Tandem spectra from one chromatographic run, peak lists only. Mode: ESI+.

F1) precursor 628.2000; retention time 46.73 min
mz = [133.1594, 177.1536, 221.1620, 221.8307, 229.7366, 243.1136, 251.7290, 265.0578, 273.8697, 309.3611, 317.8420, 333.0543, 353.3352, 354.8137, 376.7952, 377.7353, 383.4420, 398.7124, 420.9839, 428.2670, 445.5214, 449.7152, 463.3819, 480.8137, 485.0773, 494.4400, 503.0191, 506.5936, 564.5834, 573.4737, 575.5142, 584.1509, 594.5513, 603.5174, 606.1473, 608.6046]
abundance = [4, 11, 19, 4, 26, 3, 17, 4, 10, 4, 4, 4, 6, 13, 14, 5, 9, 14, 7, 3, 3, 3, 3, 3, 3, 19, 100, 4, 4, 3, 4, 28, 3, 3, 23, 5]

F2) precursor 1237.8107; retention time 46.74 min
mz = [333.1067, 339.2191, 353.1646, 383.3578, 397.2731, 427.0519, 441.3523, 483.1970, 487.2388, 529.6390, 531.2471, 557.5276, 573.2695, 617.4543, 647.3985, 661.3342, 691.1885, 705.2729, 705.9509, 735.2073, 749.5329, 753.7313, 780.0104, 793.5326, 837.6424, 841.4762, 912.5236, 929.6685, 973.5484, 987.6276, 1061.6423, 1131.7196, 1132.9141, 1149.8044, 1193.9495, 1194.5681]
abundance = [18, 57, 55, 53, 86, 69, 83, 37, 19, 46, 21, 28, 34, 68, 37, 58, 19, 26, 46, 18, 33, 21, 30, 84, 29, 30, 23, 69, 53, 33, 48, 29, 21, 68, 100, 50]

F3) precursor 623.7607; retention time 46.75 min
mz = [177.1549, 221.2377, 265.1842, 273.7398, 295.9236, 313.3800, 317.8522, 319.9750, 341.8879, 357.2993, 363.8415, 368.4130, 385.7417, 386.3563, 406.1188, 408.0658, 429.7330, 494.5735, 503.1076, 504.0528, 518.0289, 540.0616, 562.1650, 570.9041, 571.6328, 593.1335, 594.2414, 603.6334, 604.8847, 606.0699, 607.2430, 613.1655, 614.9756, 615.6550, 616.6910]
abundance = [4, 5, 3, 8, 5, 4, 6, 4, 10, 6, 6, 5, 6, 3, 3, 5, 3, 4, 37, 6, 2, 2, 4, 5, 4, 6, 2, 4, 4, 9, 4, 4, 100, 50, 2]

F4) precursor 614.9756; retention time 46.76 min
mz = [133.1284, 176.9976, 199.2350, 207.8077, 221.1535, 243.2182, 251.7630, 265.2451, 273.8010, 296.2643, 309.3695, 317.8924, 319.9122, 339.6522, 340.3742, 341.7937, 353.3090, 357.3163, 363.9702, 385.8256, 401.3473, 407.9554, 459.0485, 471.9780, 473.9778, 480.6517, 481.6775, 503.0520, 504.0401, 546.5295, 561.8773, 570.9339, 571.7524, 577.4252, 593.1733, 604.9986]
abundance = [7, 9, 9, 9, 17, 7, 34, 14, 20, 7, 13, 13, 17, 7, 4, 26, 9, 16, 20, 15, 5, 4, 4, 6, 5, 11, 4, 100, 5, 5, 7, 15, 6, 5, 18, 5]

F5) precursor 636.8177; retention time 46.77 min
mz = [221.2377, 229.7751, 265.3205, 295.7432, 354.7397, 376.8297, 377.7133, 383.2372, 398.8152, 442.8707, 502.8157, 503.5930, 575.0723, 584.2601, 605.9852, 606.7754, 620.0618, 628.1481, 629.1636]
abundance = [4, 4, 2, 5, 3, 5, 2, 3, 4, 3, 22, 20, 2, 9, 3, 4, 3, 100, 11]

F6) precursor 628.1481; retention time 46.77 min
mz = [177.2193, 199.1602, 207.7693, 222.8312, 265.2254, 282.0346, 295.8363, 309.2686, 317.8407, 339.3596, 353.2003, 355.0617, 376.8043, 383.4463, 397.2628, 398.8103, 420.7306, 458.7718, 472.7388, 481.0191, 494.3235, 494.9779, 503.0855, 504.0092, 561.9711, 574.7137, 584.1377, 605.7830, 606.6000, 608.5251]
abundance = [11, 6, 10, 3, 5, 4, 9, 4, 4, 8, 7, 15, 9, 5, 2, 11, 4, 4, 2, 4, 10, 3, 100, 6, 2, 2, 8, 12, 5, 6]

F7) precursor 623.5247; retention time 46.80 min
mz = [177.2017, 221.1318, 229.7441, 265.2246, 273.8651, 296.2990, 309.2604, 313.2834, 317.8403, 319.6796, 341.9304, 353.3816, 357.2929, 358.3140, 364.0446, 368.4336, 385.6963, 386.3912, 407.8431, 408.4709, 429.6703, 452.0433, 480.5036, 494.1985, 503.1218, 504.0294, 561.8001, 571.1480, 577.3344, 593.2434, 604.8737, 606.2055, 607.0884, 613.3631, 614.9587, 615.6667]
abundance = [4, 4, 4, 4, 8, 2, 3, 5, 4, 3, 10, 2, 5, 3, 10, 3, 8, 4, 5, 2, 5, 3, 3, 4, 46, 8, 5, 10, 2, 10, 5, 9, 4, 4, 100, 46]

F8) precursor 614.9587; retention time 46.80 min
mz = [199.1980, 221.2785, 239.2499, 243.1497, 251.7729, 256.0803, 265.2722, 295.8066, 309.1949, 319.7432, 320.3473, 341.9351, 353.2098, 357.3532, 363.8028, 385.9057, 407.7473, 419.4157, 430.0963, 436.9434, 476.4276, 481.0957, 494.3113, 503.0086, 503.9503, 507.3224, 527.8436, 533.3600, 548.9779, 549.7767, 564.5645, 571.1268, 577.4818, 593.2172, 604.7802, 606.1331]
abundance = [9, 17, 4, 5, 17, 3, 6, 11, 3, 6, 3, 28, 4, 13, 15, 14, 8, 3, 5, 3, 4, 4, 11, 100, 7, 4, 3, 5, 3, 3, 6, 23, 3, 31, 7, 3]

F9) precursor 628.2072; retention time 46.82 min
mz = [133.1777, 177.1594, 221.2227, 251.8061, 265.1498, 273.7766, 282.3530, 295.8522, 309.2777, 317.7242, 332.9014, 353.3271, 354.8200, 361.2579, 362.2282, 376.7440, 383.4193, 398.7580, 406.1190, 458.9494, 462.5247, 480.8449, 493.5536, 494.5583, 495.7886, 503.0513, 504.0242, 506.6554, 520.4943, 562.0853, 573.7656, 583.8922, 584.5455, 603.3007, 606.0405, 608.5270]
abundance = [8, 9, 15, 21, 7, 18, 3, 13, 3, 6, 3, 5, 13, 3, 3, 7, 10, 13, 3, 3, 3, 4, 3, 21, 4, 100, 8, 2, 3, 3, 3, 13, 4, 4, 13, 8]

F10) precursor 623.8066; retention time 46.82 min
mz = [133.1289, 177.1191, 207.8613, 221.2699, 229.8493, 251.8280, 265.2209, 295.8320, 309.2579, 313.3390, 317.8224, 319.8811, 342.0595, 357.2551, 363.7841, 385.9049, 407.6971, 408.4350, 429.9312, 449.9581, 494.9243, 503.1205, 504.0685, 518.0185, 561.9169, 571.2003, 572.1238, 593.1904, 605.2285, 605.8600, 606.6066, 607.6072, 614.9857, 615.7230]
abundance = [3, 4, 2, 4, 5, 7, 3, 5, 3, 5, 4, 3, 8, 5, 8, 8, 2, 3, 3, 2, 3, 34, 7, 2, 4, 10, 2, 8, 3, 2, 7, 2, 100, 59]

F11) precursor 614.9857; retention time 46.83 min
mz = [133.1771, 177.1724, 221.1815, 229.8236, 243.2635, 265.2404, 273.7375, 313.2943, 314.3326, 317.7539, 319.8950, 339.8029, 341.6778, 353.3036, 357.2206, 363.9655, 385.7199, 397.1865, 407.7476, 436.2442, 441.2829, 458.9915, 480.4792, 494.4837, 502.9764, 503.9058, 507.4561, 517.9116, 526.6690, 549.2354, 562.1671, 571.0758, 577.2913, 591.5203, 593.1468, 608.5040]
abundance = [12, 14, 20, 24, 5, 10, 18, 10, 3, 5, 17, 3, 28, 4, 13, 19, 15, 3, 7, 3, 5, 4, 3, 20, 100, 4, 3, 4, 3, 3, 7, 27, 4, 3, 20, 4]

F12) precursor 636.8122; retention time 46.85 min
mz = [133.0297, 177.1649, 221.1816, 251.7524, 265.1548, 273.8853, 309.1881, 317.7839, 339.4055, 353.2890, 354.8123, 361.9337, 376.7975, 383.2540, 398.6913, 399.3246, 405.9009, 421.0288, 427.8936, 486.7565, 494.6708, 503.1350, 504.0149, 583.9341, 584.7264, 606.2311, 607.3243, 608.4481, 619.0641, 620.1302, 627.9805, 628.6594, 629.6305]
abundance = [4, 4, 6, 10, 4, 7, 3, 4, 6, 4, 5, 3, 5, 4, 4, 3, 3, 3, 3, 2, 5, 52, 9, 6, 2, 11, 3, 2, 4, 4, 100, 58, 4]

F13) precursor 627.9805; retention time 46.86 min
mz = [133.1077, 177.2006, 195.1262, 199.1540, 207.7692, 221.1706, 229.7774, 243.2771, 251.7787, 265.1747, 273.7556, 283.3296, 295.7280, 317.1797, 353.2756, 354.7632, 376.8686, 397.0918, 398.8631, 399.4832, 442.8265, 445.5134, 458.6523, 480.9927, 494.3653, 495.2118, 503.0090, 504.2442, 506.4364, 559.5891, 584.1824, 585.2167, 603.4334, 606.0657, 608.1601, 609.3395]
abundance = [8, 8, 3, 5, 6, 14, 14, 5, 23, 11, 12, 5, 6, 4, 9, 17, 21, 5, 11, 4, 6, 6, 4, 6, 8, 5, 100, 4, 4, 3, 7, 5, 3, 15, 5, 4]

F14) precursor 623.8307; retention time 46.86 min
mz = [229.7729, 251.8510, 265.2488, 295.9320, 313.3091, 339.7707, 341.9848, 357.3438, 363.7936, 386.0025, 407.7427, 408.4850, 429.9384, 494.1327, 495.0714, 503.1372, 504.0368, 548.8729, 561.8384, 571.1885, 593.2531, 594.1513, 604.8779, 605.6696, 606.7128, 614.9790, 615.6837]
abundance = [4, 5, 4, 6, 5, 4, 9, 4, 6, 7, 3, 2, 3, 3, 2, 29, 6, 2, 3, 10, 8, 2, 2, 2, 5, 100, 48]

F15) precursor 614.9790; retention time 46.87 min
mz = [177.0752, 221.1066, 229.8189, 243.2257, 265.0583, 273.7034, 282.3327, 283.2655, 309.2694, 319.7867, 327.2122, 341.7982, 342.7192, 353.2120, 357.2245, 363.8042, 364.4376, 385.8748, 405.8387, 407.8488, 419.4715, 429.5263, 436.6928, 463.5556, 480.3117, 485.3071, 494.3846, 503.0788, 504.0587, 524.6009, 562.1987, 570.9842, 571.7539, 577.2526, 591.2419, 593.2534]
abundance = [10, 18, 13, 8, 6, 20, 3, 3, 8, 8, 3, 19, 3, 7, 9, 14, 8, 16, 2, 9, 3, 7, 3, 2, 3, 4, 19, 100, 5, 3, 3, 26, 10, 3, 5, 20]

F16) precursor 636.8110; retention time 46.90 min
mz = [133.0920, 177.0706, 221.2792, 229.8212, 251.8125, 265.1570, 273.9418, 309.3520, 317.8081, 339.3095, 353.3770, 354.7794, 376.8020, 383.2686, 398.7297, 421.0075, 442.7900, 472.3926, 486.9549, 503.1049, 504.1477, 575.0635, 583.9932, 584.7353, 606.1802, 607.0276, 619.4183, 620.2203, 627.9714, 628.6759, 629.7084]
abundance = [4, 4, 5, 6, 9, 4, 9, 2, 4, 6, 3, 4, 5, 4, 5, 5, 4, 2, 2, 44, 8, 3, 6, 4, 7, 2, 6, 3, 100, 48, 2]

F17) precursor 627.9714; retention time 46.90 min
mz = [177.1841, 199.1817, 208.2579, 221.2614, 229.7380, 243.2992, 251.9119, 265.2305, 274.2843, 275.2074, 309.2253, 339.3586, 353.2400, 354.8401, 376.6746, 377.4149, 383.4242, 398.9505, 405.9550, 442.8815, 458.7882, 459.5559, 494.2038, 503.0582, 506.4260, 520.3776, 547.3892, 559.3612, 583.9316, 584.6073, 603.3516, 604.0371, 606.1711, 608.6055]
abundance = [9, 3, 2, 17, 21, 3, 16, 8, 3, 3, 4, 3, 4, 9, 6, 2, 5, 8, 2, 5, 4, 3, 10, 100, 2, 4, 2, 3, 16, 6, 3, 2, 11, 4]

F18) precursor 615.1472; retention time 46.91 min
mz = [133.1014, 177.1329, 199.1789, 207.8013, 238.2436, 243.2170, 251.7161, 265.1902, 273.7155, 295.8776, 309.2997, 313.2833, 319.8391, 341.7557, 342.4028, 353.2938, 357.2617, 363.8450, 385.9338, 407.6748, 445.3689, 458.8736, 463.4245, 489.2231, 494.2690, 494.9935, 502.9049, 503.6578, 507.3926, 524.7459, 539.9080, 548.8382, 571.2050, 591.2040, 593.0272, 593.7145]
abundance = [6, 17, 17, 11, 4, 6, 17, 9, 15, 14, 7, 13, 19, 22, 7, 5, 21, 18, 17, 12, 5, 6, 6, 4, 14, 12, 100, 27, 4, 5, 4, 5, 21, 7, 15, 8]

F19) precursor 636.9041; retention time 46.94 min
mz = [133.1421, 177.1420, 207.7645, 221.0646, 251.7417, 265.2452, 295.7543, 317.8167, 355.0672, 376.7113, 383.3283, 398.7918, 420.7318, 421.4518, 442.7916, 486.7971, 503.0876, 504.0571, 530.7764, 574.6487, 583.8691, 584.7319, 606.1766, 607.2081, 618.6692, 619.3947, 620.1461, 626.8234, 627.9698, 628.7197, 630.0146]
abundance = [3, 4, 2, 4, 7, 3, 6, 4, 5, 5, 5, 7, 3, 3, 4, 2, 47, 9, 3, 3, 5, 4, 6, 3, 3, 3, 3, 6, 100, 56, 3]

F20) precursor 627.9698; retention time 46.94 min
mz = [177.1714, 207.7662, 221.1284, 265.1232, 272.9553, 273.7812, 282.3486, 309.0161, 353.3954, 354.8250, 376.9347, 383.3557, 398.8517, 405.7076, 420.7407, 427.7633, 440.9683, 442.6721, 445.5367, 449.6895, 458.9229, 462.7426, 472.2091, 480.8945, 493.8368, 494.5762, 503.0914, 504.0704, 550.5872, 559.6268, 561.9075, 564.4827, 574.8350, 583.9536, 584.8160, 606.2405]
abundance = [11, 6, 20, 12, 4, 13, 3, 8, 3, 14, 20, 9, 14, 2, 4, 5, 3, 2, 4, 3, 5, 3, 3, 5, 2, 18, 100, 7, 3, 4, 3, 3, 4, 13, 4, 14]

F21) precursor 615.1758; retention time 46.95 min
mz = [177.0950, 199.2420, 221.1966, 239.2979, 243.2917, 251.7977, 265.1574, 267.2832, 273.7019, 282.2470, 283.2803, 287.0276, 309.2756, 311.2442, 313.3539, 317.8804, 319.7207, 341.8513, 353.2002, 357.4137, 363.8584, 385.9308, 397.3781, 408.0348, 429.6906, 435.9881, 463.2686, 494.4302, 502.8659, 503.5173, 517.9171, 532.2189, 548.8869, 571.0369, 577.3510, 593.1663]
abundance = [10, 4, 23, 4, 9, 20, 7, 6, 11, 4, 4, 6, 16, 5, 15, 5, 14, 23, 6, 18, 26, 19, 4, 8, 9, 4, 4, 18, 100, 26, 6, 4, 5, 28, 6, 26]

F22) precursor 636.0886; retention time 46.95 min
mz = [133.0589, 177.1961, 221.2358, 229.8264, 243.1583, 265.2159, 273.7752, 309.2478, 317.8322, 339.3684, 353.3617, 354.7346, 376.9870, 383.4125, 398.6794, 399.4827, 420.6893, 421.3305, 443.1691, 471.8841, 486.8756, 494.5123, 502.8524, 503.5780, 530.8484, 574.8926, 583.9242, 584.6449, 605.9284, 606.6368, 619.2181, 620.2794, 625.7111, 627.1135, 628.1558, 629.2947]
abundance = [7, 9, 10, 11, 3, 5, 13, 4, 7, 9, 3, 7, 11, 7, 6, 5, 8, 4, 4, 4, 5, 7, 50, 35, 3, 3, 6, 9, 7, 6, 9, 7, 6, 7, 100, 5]

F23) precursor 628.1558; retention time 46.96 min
mz = [133.1099, 177.1504, 229.7970, 252.2950, 265.1700, 273.7904, 283.2975, 317.6752, 323.6685, 339.3853, 340.0657, 354.9639, 377.0703, 383.2459, 397.0912, 398.7952, 418.2253, 420.8280, 442.7953, 459.1847, 460.1384, 481.1013, 486.6994, 494.3917, 502.9290, 503.6701, 513.7762, 530.5018, 550.8010, 553.2497, 584.1348, 596.8406, 605.3113, 606.1821, 608.5193, 610.6546]
abundance = [5, 14, 18, 5, 7, 18, 3, 8, 4, 12, 5, 5, 10, 4, 3, 13, 5, 12, 6, 3, 3, 6, 4, 34, 100, 25, 6, 2, 3, 6, 15, 4, 4, 10, 6, 4]

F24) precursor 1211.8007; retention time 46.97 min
mz = [309.1580, 311.1000, 353.3435, 357.3400, 380.8074, 397.3173, 461.3207, 485.3305, 529.3587, 530.3397, 533.3742, 573.2929, 575.6121, 617.5505, 620.6495, 662.5226, 663.6210, 709.5533, 753.6595, 769.7616, 772.6287, 793.3367, 815.6420, 837.5955, 859.8461, 881.4642, 899.5897, 902.9595, 929.8423, 948.5928, 973.8523, 987.5461, 1123.9453, 1167.6652, 1168.9507, 1192.7892]
abundance = [31, 16, 22, 100, 20, 33, 18, 46, 46, 29, 22, 35, 17, 40, 17, 22, 16, 30, 35, 20, 32, 27, 32, 19, 18, 22, 20, 23, 37, 15, 21, 24, 19, 22, 35, 44]

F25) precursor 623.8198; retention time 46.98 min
mz = [133.1716, 177.0785, 221.2061, 229.7947, 251.7848, 265.2488, 273.8453, 295.8065, 309.3448, 313.3337, 317.8937, 319.9461, 339.8452, 341.8545, 357.3432, 363.9843, 385.9787, 407.8944, 429.7338, 480.7314, 494.3181, 503.1190, 504.0593, 518.0806, 571.2119, 572.0954, 593.2151, 605.0071, 606.2599, 607.0092, 614.9852, 615.6476, 616.8538]
abundance = [4, 4, 3, 5, 8, 4, 7, 7, 2, 4, 6, 4, 2, 7, 5, 9, 8, 7, 5, 3, 2, 38, 6, 2, 9, 3, 10, 3, 8, 2, 100, 54, 3]

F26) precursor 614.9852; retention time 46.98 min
mz = [177.1534, 199.2321, 221.2037, 243.2228, 251.7536, 265.1739, 272.7921, 273.7677, 296.2077, 309.2500, 313.2863, 317.8242, 319.7786, 342.0151, 353.1620, 357.3843, 363.7404, 364.4395, 382.7223, 385.9410, 395.0874, 397.3861, 400.8117, 419.3861, 427.8452, 429.6876, 445.0999, 459.1844, 480.7302, 494.5785, 503.1437, 533.4225, 548.9323, 571.1855, 577.3090, 593.1260]
abundance = [14, 6, 20, 8, 19, 9, 5, 17, 3, 9, 12, 4, 9, 29, 5, 15, 16, 4, 3, 15, 3, 4, 3, 4, 3, 4, 2, 5, 8, 21, 100, 5, 4, 28, 4, 18]

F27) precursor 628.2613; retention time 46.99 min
mz = [133.1449, 177.0915, 221.2785, 229.7496, 251.7467, 265.2241, 273.8352, 283.2468, 296.2841, 309.2814, 317.7470, 339.1647, 339.7925, 353.2934, 354.7436, 376.9776, 383.2516, 397.1567, 420.9878, 427.8128, 443.5230, 458.9487, 462.4994, 480.8878, 494.3347, 495.2737, 502.8419, 503.5345, 504.2586, 506.2467, 530.9692, 584.0547, 584.9794, 602.3444, 606.1097, 608.4763]
abundance = [7, 9, 18, 24, 18, 16, 19, 5, 4, 5, 6, 5, 7, 5, 13, 22, 11, 5, 7, 5, 5, 9, 5, 6, 12, 5, 100, 28, 4, 5, 4, 15, 5, 7, 15, 9]

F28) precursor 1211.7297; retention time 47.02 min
mz = [265.9991, 309.3515, 353.2489, 357.2838, 397.3569, 399.4167, 441.2556, 443.3930, 487.4504, 529.2812, 573.2691, 574.3678, 577.2903, 617.4153, 645.2598, 661.3552, 665.3380, 683.2485, 749.5397, 753.3694, 772.8205, 797.5998, 816.2814, 841.7242, 881.7001, 899.4619, 925.7766, 929.6784, 947.7997, 973.5909, 987.6758, 988.9633, 1079.7478, 1123.8413, 1124.7426, 1167.9714]
abundance = [38, 100, 80, 87, 49, 24, 48, 31, 24, 74, 66, 32, 43, 43, 28, 38, 31, 28, 26, 23, 30, 45, 36, 60, 42, 30, 44, 25, 41, 24, 79, 91, 46, 76, 36, 53]

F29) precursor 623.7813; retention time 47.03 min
mz = [133.1483, 177.2205, 207.8488, 221.1665, 251.8167, 265.0640, 273.8168, 313.3446, 319.7372, 342.0159, 357.3541, 363.7488, 364.3812, 386.0197, 407.7248, 408.4977, 472.1821, 494.2745, 495.9388, 503.1683, 504.1671, 562.6129, 570.9120, 571.8229, 593.2122, 605.3890, 606.3998, 607.3541, 614.9814, 615.7145]
abundance = [4, 4, 3, 4, 7, 3, 6, 5, 3, 10, 6, 6, 4, 9, 4, 2, 2, 4, 2, 40, 3, 2, 6, 6, 7, 4, 7, 2, 100, 48]

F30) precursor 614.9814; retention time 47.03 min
mz = [133.1717, 177.2159, 199.1556, 243.1120, 250.9444, 251.9009, 265.3346, 273.8421, 295.8182, 297.1125, 309.3291, 313.2091, 317.8309, 319.9767, 341.7657, 357.2464, 363.8143, 385.8435, 397.3300, 430.0046, 436.4075, 449.7619, 474.1043, 494.4302, 495.1259, 503.0297, 504.0162, 517.9793, 533.3058, 540.1762, 564.5088, 570.9472, 571.6182, 576.9305, 591.5508, 593.2325]
abundance = [9, 9, 5, 6, 4, 20, 8, 13, 14, 4, 3, 10, 7, 19, 26, 8, 15, 13, 3, 3, 3, 2, 4, 16, 3, 100, 2, 3, 3, 3, 5, 9, 6, 4, 5, 11]

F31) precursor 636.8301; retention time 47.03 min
mz = [133.1163, 177.1329, 221.1890, 251.7957, 265.1968, 273.8124, 309.2658, 317.8268, 354.7417, 376.9901, 383.3091, 398.6589, 399.3539, 421.0123, 443.0306, 494.5571, 503.0860, 504.1814, 575.0862, 584.0234, 584.8525, 606.2162, 607.2877, 619.0932, 620.1446, 625.7622, 627.4420, 628.3170, 629.5878]
abundance = [3, 5, 5, 6, 4, 6, 2, 3, 3, 4, 4, 3, 3, 3, 2, 3, 34, 7, 3, 5, 4, 5, 3, 4, 3, 6, 21, 100, 2]

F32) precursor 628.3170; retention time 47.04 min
mz = [133.1599, 177.1258, 221.0850, 229.7445, 240.2149, 264.9834, 272.8550, 273.8337, 283.2774, 295.7190, 317.9451, 332.8748, 337.3831, 339.3245, 353.3368, 354.9865, 377.0258, 383.2514, 397.8510, 398.8186, 421.2239, 427.9654, 445.4665, 471.9581, 494.4895, 503.0903, 504.1017, 506.4396, 513.9489, 530.8948, 564.5551, 584.0335, 606.0261, 608.4752]
abundance = [6, 8, 13, 12, 3, 7, 4, 13, 3, 7, 3, 3, 2, 7, 4, 9, 18, 5, 4, 9, 3, 2, 3, 2, 14, 100, 4, 2, 4, 2, 3, 13, 13, 3]

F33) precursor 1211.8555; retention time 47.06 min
mz = [265.1288, 308.1042, 313.3822, 353.3045, 397.3962, 440.7481, 441.4047, 485.3895, 487.5431, 529.4587, 573.4404, 575.2940, 617.4246, 661.3304, 683.8950, 705.6304, 709.3008, 729.1174, 749.3590, 777.3906, 793.6057, 797.4503, 815.8270, 885.6251, 903.5928, 929.3561, 947.3616, 991.7167, 1035.8574, 1079.7898, 1080.6161, 1105.6382, 1123.9253, 1124.8994, 1167.7654, 1168.8831]
abundance = [38, 25, 34, 39, 32, 46, 100, 54, 21, 33, 63, 18, 20, 99, 28, 38, 45, 17, 44, 22, 47, 18, 28, 21, 19, 25, 30, 27, 50, 39, 22, 44, 82, 28, 46, 19]

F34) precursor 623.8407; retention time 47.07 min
mz = [133.1119, 229.8909, 273.7021, 313.2198, 317.7890, 319.9770, 339.7674, 342.0125, 357.3169, 363.9349, 385.9963, 407.7489, 429.8546, 494.2140, 503.1169, 504.1140, 562.0410, 570.9366, 571.7338, 593.2776, 606.2305, 607.1985, 608.4954, 614.9888, 615.6810]
abundance = [3, 6, 6, 4, 4, 5, 3, 8, 6, 9, 8, 4, 2, 3, 37, 5, 4, 3, 5, 9, 6, 4, 3, 100, 54]

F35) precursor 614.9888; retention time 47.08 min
mz = [133.0700, 177.2138, 199.1809, 207.8664, 221.1542, 251.7907, 265.2038, 273.7106, 309.0996, 310.2622, 317.9345, 320.3726, 341.8632, 353.2613, 357.3174, 363.8765, 385.8351, 407.9289, 419.3516, 429.8578, 451.9488, 458.9906, 463.3591, 481.0091, 488.9340, 494.5082, 503.0312, 533.3083, 548.9012, 561.6623, 564.6495, 570.9630, 591.4609, 593.0043, 595.6753, 606.3007]
abundance = [8, 8, 6, 6, 17, 23, 14, 15, 6, 3, 3, 6, 27, 3, 14, 22, 17, 3, 4, 5, 3, 6, 4, 8, 3, 18, 100, 4, 7, 4, 3, 19, 3, 20, 4, 5]

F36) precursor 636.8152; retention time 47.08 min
mz = [133.1524, 177.1417, 207.7564, 221.2124, 251.0193, 265.2153, 273.8636, 296.3678, 309.3351, 317.8200, 339.3295, 354.8495, 361.7942, 376.6979, 377.4402, 399.3357, 420.9561, 427.9229, 443.0736, 494.3902, 503.0893, 504.0014, 513.5413, 575.3130, 583.9450, 584.6861, 606.1970, 607.2722, 608.3714, 619.1696, 620.2213, 625.3815, 626.0909, 627.1805, 628.1106, 628.7198]
abundance = [3, 4, 4, 5, 2, 4, 9, 3, 3, 4, 5, 4, 2, 3, 3, 4, 5, 3, 3, 5, 45, 8, 3, 2, 6, 7, 9, 2, 2, 7, 5, 3, 7, 14, 100, 40]

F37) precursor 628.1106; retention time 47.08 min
mz = [177.0743, 221.1311, 221.8800, 229.7742, 265.2551, 273.8062, 317.7252, 339.2048, 353.2211, 354.8596, 376.7724, 377.3897, 383.2632, 397.2864, 420.9049, 448.9512, 459.1102, 472.5076, 480.9397, 494.3636, 502.8634, 503.5981, 506.4268, 513.6012, 515.4494, 520.8654, 530.7893, 550.4533, 559.6701, 565.5059, 575.0585, 584.1339, 603.4620, 606.0578, 608.5707, 618.8976]
abundance = [21, 14, 5, 21, 9, 30, 13, 8, 12, 26, 13, 6, 10, 8, 5, 4, 10, 5, 8, 16, 100, 43, 4, 6, 5, 4, 5, 5, 6, 5, 7, 30, 4, 19, 6, 4]

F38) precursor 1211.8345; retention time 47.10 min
mz = [265.2541, 309.1776, 313.2937, 353.3038, 357.3922, 401.2343, 441.3326, 485.5573, 486.4507, 487.4073, 529.4061, 531.2435, 533.1686, 617.4151, 618.4211, 661.4171, 705.3881, 749.2586, 797.5911, 815.6398, 836.9930, 859.7188, 881.6229, 885.4203, 903.5834, 947.6170, 987.6068, 988.7278, 991.6153, 992.7278, 1079.6914, 1106.0994, 1123.9073, 1124.8708, 1167.8298, 1168.8950]
abundance = [42, 77, 60, 29, 73, 29, 31, 27, 31, 41, 58, 39, 43, 48, 46, 87, 49, 27, 27, 30, 82, 31, 32, 30, 38, 32, 46, 32, 29, 27, 56, 43, 100, 32, 59, 28]

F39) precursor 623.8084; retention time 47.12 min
mz = [133.0566, 177.1329, 221.1732, 251.7581, 265.2020, 273.7621, 295.8127, 309.2231, 313.3461, 319.9795, 341.7620, 357.1800, 363.9702, 385.7523, 386.4645, 407.9782, 429.7532, 451.8567, 480.7205, 503.0332, 504.0992, 562.0059, 571.0400, 571.7514, 593.2325, 594.1657, 606.2658, 607.3022, 615.0073, 615.6588]
abundance = [3, 4, 4, 6, 3, 5, 6, 2, 4, 4, 8, 6, 8, 7, 4, 5, 3, 2, 2, 36, 5, 2, 6, 3, 8, 2, 8, 2, 100, 44]

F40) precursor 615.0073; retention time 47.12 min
mz = [133.0316, 199.2444, 207.7763, 221.1323, 221.9283, 243.2284, 250.7334, 265.2267, 295.8281, 309.2214, 319.7620, 339.7867, 341.9749, 353.2214, 357.2330, 363.6685, 364.3794, 385.8465, 397.2053, 405.9090, 441.1950, 458.8210, 459.4720, 473.8024, 480.4654, 494.3199, 495.0797, 503.0638, 503.9736, 533.2156, 548.9395, 564.3839, 571.1431, 577.4308, 591.3853, 593.1862]
abundance = [10, 11, 6, 21, 3, 11, 3, 12, 16, 11, 10, 3, 36, 3, 14, 26, 4, 18, 4, 4, 4, 5, 5, 3, 4, 17, 4, 100, 6, 4, 3, 6, 20, 6, 4, 21]

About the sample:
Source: Halococcoides cellulosivorans
Instrument: LTQ XL
Material: archaeal biomass lipid extract
Setting: hypersaline lake isolate
Study: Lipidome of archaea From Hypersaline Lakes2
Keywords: amylolytic natronoarchaea, sulfur-respiring haloarchaea, hypersaline lakes, lipids, archaea
Repository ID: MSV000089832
